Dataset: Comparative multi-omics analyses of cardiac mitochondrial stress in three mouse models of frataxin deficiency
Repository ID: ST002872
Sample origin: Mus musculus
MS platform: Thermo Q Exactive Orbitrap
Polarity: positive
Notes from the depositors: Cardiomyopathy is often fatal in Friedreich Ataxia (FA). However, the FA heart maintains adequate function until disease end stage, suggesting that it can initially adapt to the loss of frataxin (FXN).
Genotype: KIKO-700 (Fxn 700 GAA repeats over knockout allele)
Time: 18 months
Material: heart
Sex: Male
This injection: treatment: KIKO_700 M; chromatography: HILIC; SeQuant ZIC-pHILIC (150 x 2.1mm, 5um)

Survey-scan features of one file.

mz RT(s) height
536.166 549 4.1e4
201.124 549 3.8e4
172.116 549 3.8e4
308.009 549 3.6e4
140.070 549 3.5e4
144.077 549 3.3e4
88.112 550 3.0e5
170.970 550 1.5e5
159.158 550 7.9e4
439.091 550 7.9e4
169.080 550 7.5e4
391.123 550 7.4e4
384.055 550 7.3e4
192.123 550 7.3e4
160.097 550 6.5e4
140.082 550 5.7e4
213.160 550 5.2e4
343.066 550 4.6e4
758.222 550 4.3e4
147.082 550 4.2e4
264.093 550 4.1e4
171.090 550 4.0e4
168.052 550 3.4e4
178.108 551 2.0e5
279.094 551 7.1e4
259.014 551 6.9e4
431.142 551 6.4e4
226.048 551 6.3e4
167.082 551 6.2e4
286.026 551 6.0e4
169.097 551 5.2e4
368.030 551 4.9e4
164.144 551 4.9e4
149.023 551 4.8e4
129.139 551 4.6e4
211.997 551 4.2e4
159.100 551 4.0e4
262.031 551 3.3e4
420.332 551 2.8e4
289.097 551 2.7e4
